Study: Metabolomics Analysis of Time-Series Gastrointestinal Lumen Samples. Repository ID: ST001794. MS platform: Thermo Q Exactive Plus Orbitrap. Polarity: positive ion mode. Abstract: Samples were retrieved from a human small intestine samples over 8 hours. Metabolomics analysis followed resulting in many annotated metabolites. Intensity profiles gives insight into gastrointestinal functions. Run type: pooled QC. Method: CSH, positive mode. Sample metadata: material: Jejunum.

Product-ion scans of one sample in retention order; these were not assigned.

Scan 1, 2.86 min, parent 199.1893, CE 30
	199.189: 100
	74.097: 1
	83.086: 1

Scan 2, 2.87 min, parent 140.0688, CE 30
	140.069: 100
	74.097: 63
	114.089: 9
	101.924: 2

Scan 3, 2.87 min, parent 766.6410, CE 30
	327.229: 100
	328.232: 78
	427.262: 50
	428.266: 49
	462.311: 36
	461.307: 27
	502.303: 19

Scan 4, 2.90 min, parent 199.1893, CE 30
	199.189: 100
	74.097: 1
	84.089: 1
	83.086: 1

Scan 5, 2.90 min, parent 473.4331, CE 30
	88.112: 100
	71.086: 4

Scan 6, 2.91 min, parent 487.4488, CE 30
	102.128: 100
	85.101: 9

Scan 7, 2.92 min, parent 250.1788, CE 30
	250.179: 100

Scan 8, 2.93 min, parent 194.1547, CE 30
	194.155: 100
	135.044: 5
	98.060: 1
	176.152: 1

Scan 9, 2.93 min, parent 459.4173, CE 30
	74.097: 100
	202.581: 2
	91.183: 2
	124.711: 1
	80.947: 1

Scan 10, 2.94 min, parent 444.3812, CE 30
	100.428: 100
	228.933: 90
	80.822: 84
	278.497: 84
	128.267: 83
	87.361: 81
	346.208: 79
	76.190: 73
	164.616: 71

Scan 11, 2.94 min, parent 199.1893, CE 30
	199.189: 100
	74.097: 1
	83.086: 1
	100.076: 1

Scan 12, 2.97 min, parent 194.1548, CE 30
	194.155: 100
	135.045: 5

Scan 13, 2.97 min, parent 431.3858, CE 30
	90.977: 100
	226.952: 73
	158.965: 58
	159.920: 6
	84.089: 6

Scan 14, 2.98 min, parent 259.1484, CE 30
	202.580: 100
	108.404: 72
	103.993: 70
	119.734: 64
	82.382: 64
	171.692: 64

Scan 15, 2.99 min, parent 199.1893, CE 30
	199.189: 100
	74.097: 1
	100.076: 1

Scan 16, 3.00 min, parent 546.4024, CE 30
	196.794: 100
	159.066: 73
	381.300: 60
	304.177: 22
	208.200: 15
	207.998: 14

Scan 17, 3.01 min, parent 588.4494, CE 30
	88.112: 100
	71.086: 3

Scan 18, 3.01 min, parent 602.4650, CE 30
	102.128: 100
	85.102: 8

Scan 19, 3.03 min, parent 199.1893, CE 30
	199.189: 100
	74.097: 1
	83.086: 1

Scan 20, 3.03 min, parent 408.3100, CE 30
	81.019: 100
	250.179: 78
	94.027: 40
	221.176: 34
	178.121: 17
	266.174: 14
	206.153: 14
	164.105: 12
	150.090: 12
	192.137: 11
	136.074: 10
	108.042: 9
	236.164: 8
	122.058: 7

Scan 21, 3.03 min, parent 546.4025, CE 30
	201.497: 100
	73.224: 88
	159.065: 86
	278.821: 85
	502.546: 85
	98.658: 79
	90.300: 76

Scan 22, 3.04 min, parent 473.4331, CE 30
	88.112: 100
	71.086: 4

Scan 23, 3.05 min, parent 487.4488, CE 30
	102.128: 100
	85.101: 10

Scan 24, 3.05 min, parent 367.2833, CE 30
	367.283: 100

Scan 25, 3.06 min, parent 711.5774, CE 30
	367.283: 100

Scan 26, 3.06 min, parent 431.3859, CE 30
	95.086: 100
	109.101: 79
	163.149: 69
	148.153: 58
	140.967: 55
	83.877: 54
	107.893: 53
	71.033: 50

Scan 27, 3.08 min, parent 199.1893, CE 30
	199.189: 100
	74.097: 1
	83.086: 1

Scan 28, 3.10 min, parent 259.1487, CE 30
	202.580: 100
	229.508: 56
	189.515: 55
	105.295: 50
	73.786: 50
	127.377: 46

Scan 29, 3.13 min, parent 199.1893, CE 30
	199.189: 100
	74.097: 1

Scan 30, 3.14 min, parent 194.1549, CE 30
	194.155: 100
	135.044: 4
	84.044: 1
	98.060: 1

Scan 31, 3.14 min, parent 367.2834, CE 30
	367.283: 100
	200.426: 5

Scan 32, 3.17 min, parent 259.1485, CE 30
	248.158: 100
	240.038: 92

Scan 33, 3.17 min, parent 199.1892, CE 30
	199.189: 100
	74.097: 1

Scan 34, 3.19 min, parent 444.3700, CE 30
	304.162: 100
	304.202: 78
	73.029: 60
	415.843: 47
	150.131: 43
	147.000: 42

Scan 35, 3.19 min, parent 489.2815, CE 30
	421.294: 100
	90.977: 23

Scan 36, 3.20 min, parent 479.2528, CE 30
	80.948: 100
	421.293: 9
	88.112: 5
	89.115: 1

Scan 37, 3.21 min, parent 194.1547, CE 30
	194.155: 100
	135.045: 4
	104.071: 1
	98.060: 1

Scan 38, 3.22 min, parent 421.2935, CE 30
	421.294: 100
	339.291: 1

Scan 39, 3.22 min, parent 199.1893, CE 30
	199.189: 100
	74.097: 1
	83.086: 1

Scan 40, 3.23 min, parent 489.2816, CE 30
	421.294: 100
	90.977: 24
	304.185: 2

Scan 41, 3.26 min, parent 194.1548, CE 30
	194.155: 100
	135.045: 4
	98.060: 1
	84.045: 1

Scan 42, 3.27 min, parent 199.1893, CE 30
	199.189: 100
	74.097: 1
	100.076: 1
	83.086: 1

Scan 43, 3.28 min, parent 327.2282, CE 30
	327.228: 100
	327.136: 1

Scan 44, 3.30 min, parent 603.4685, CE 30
	339.222: 100
	321.211: 30
	357.233: 12

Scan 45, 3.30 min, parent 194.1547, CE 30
	194.155: 100
	135.044: 5
	104.071: 2
	98.060: 1

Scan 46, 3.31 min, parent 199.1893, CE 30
	199.189: 100
	83.086: 1
	100.076: 1
	74.097: 1

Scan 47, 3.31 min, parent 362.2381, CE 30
	339.222: 100
	321.211: 28
	357.233: 12
	339.270: 2
	362.238: 1
	264.277: 1
	90.977: 1

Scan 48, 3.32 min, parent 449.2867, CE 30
	381.299: 100
	90.977: 64
	381.243: 2
	381.341: 2
	403.280: 2
	381.357: 2
	82.945: 1
	329.246: 1

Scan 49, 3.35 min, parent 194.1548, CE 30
	194.155: 100
	135.045: 4
	98.060: 1
	84.045: 1

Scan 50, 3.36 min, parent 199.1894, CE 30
	199.189: 100
	74.097: 1
	83.086: 1

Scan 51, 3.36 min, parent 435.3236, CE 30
	75.445: 100
	79.192: 93
	72.323: 89
	145.562: 88
	256.882: 78

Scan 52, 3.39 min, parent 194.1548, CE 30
	194.155: 100
	135.044: 4
	98.060: 1

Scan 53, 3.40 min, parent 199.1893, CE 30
	199.189: 100
	74.097: 1

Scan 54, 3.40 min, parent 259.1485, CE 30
	129.055: 100
	101.060: 65
	76.024: 54
	150.987: 50

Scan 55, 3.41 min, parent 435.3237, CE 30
	135.145: 100
	305.938: 94
	257.804: 93
	155.152: 89

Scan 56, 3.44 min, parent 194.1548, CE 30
	194.155: 100
	135.044: 4
	98.060: 1

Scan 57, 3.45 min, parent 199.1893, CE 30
	199.189: 100
	74.097: 1
	83.086: 1

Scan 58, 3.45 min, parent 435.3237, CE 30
	93.131: 100
	90.977: 98
	156.155: 94

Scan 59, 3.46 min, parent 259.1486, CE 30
	101.060: 100
	147.066: 79
	129.055: 76
	247.097: 71
	130.845: 68
	207.253: 64

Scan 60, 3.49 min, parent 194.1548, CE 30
	194.155: 100
	135.044: 4
	98.060: 1

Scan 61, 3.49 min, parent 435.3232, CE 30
	149.024: 100
	357.911: 65
	405.704: 62
	319.212: 61

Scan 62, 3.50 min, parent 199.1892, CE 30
	199.189: 100
	74.097: 1

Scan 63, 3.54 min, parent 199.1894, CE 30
	199.189: 100
	74.097: 1

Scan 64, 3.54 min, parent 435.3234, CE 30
	202.581: 100
	152.774: 93

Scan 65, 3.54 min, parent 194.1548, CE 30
	194.155: 100
	135.045: 4
	98.060: 1

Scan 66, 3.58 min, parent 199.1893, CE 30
	199.189: 100
	74.096: 1

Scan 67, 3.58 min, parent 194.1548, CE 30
	194.155: 100
	135.045: 4
	98.060: 1

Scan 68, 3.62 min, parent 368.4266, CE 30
	368.426: 100
	92.102: 1
	92.109: 1

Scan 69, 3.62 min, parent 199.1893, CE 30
	199.189: 100
	74.096: 1

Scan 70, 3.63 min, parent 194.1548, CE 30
	194.155: 100
	135.045: 4
	98.060: 1

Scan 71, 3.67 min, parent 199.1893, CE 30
	199.189: 100
	74.097: 1

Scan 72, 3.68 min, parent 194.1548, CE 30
	194.155: 100
	135.045: 5
	98.060: 1

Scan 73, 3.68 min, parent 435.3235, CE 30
	90.977: 100
	307.672: 64
	153.963: 60
	156.857: 54

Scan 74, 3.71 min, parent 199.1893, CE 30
	199.189: 100
	74.097: 1

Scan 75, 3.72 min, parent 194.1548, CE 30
	194.155: 100
	135.044: 4
	98.060: 1

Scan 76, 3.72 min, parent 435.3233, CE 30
	198.837: 100
	198.817: 32
	169.802: 24
	185.988: 23

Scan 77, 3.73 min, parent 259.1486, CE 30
	198.421: 100
	91.947: 99
	106.308: 97
	251.543: 84
	154.650: 76

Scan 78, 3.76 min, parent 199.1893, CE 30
	199.189: 100
	74.097: 1
	84.089: 1

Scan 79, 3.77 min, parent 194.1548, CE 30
	194.155: 100
	135.045: 5
	104.071: 1
	98.060: 1

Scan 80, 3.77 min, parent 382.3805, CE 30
	200.943: 100
	284.165: 89
	185.830: 83
	380.067: 83
	276.300: 81

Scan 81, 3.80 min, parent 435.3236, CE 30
	202.586: 100
	174.790: 71
	106.172: 67
	133.242: 61
	99.485: 60

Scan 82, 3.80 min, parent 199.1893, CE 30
	199.189: 100
	74.096: 1
	83.086: 1

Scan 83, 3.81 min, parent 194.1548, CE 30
	194.155: 100
	135.045: 4
	98.060: 1

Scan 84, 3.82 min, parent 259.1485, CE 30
	259.152: 100
	155.084: 90
	70.415: 85
	98.440: 84
	148.627: 68

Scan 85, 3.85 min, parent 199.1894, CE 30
	199.189: 100
	74.097: 1
	100.076: 1

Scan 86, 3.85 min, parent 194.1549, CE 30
	194.155: 100
	135.044: 3
	98.060: 1

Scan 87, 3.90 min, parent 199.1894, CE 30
	199.189: 100
	74.096: 1
	83.086: 1

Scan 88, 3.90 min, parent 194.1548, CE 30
	194.155: 100
	135.045: 4
	98.060: 1

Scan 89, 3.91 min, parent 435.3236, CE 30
	119.988: 100
	315.692: 96
	307.218: 79
	172.960: 71

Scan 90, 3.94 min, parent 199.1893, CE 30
	199.189: 100
	74.097: 1
	100.076: 1

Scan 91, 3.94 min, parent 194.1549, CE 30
	194.155: 100
	135.045: 5
	98.060: 1
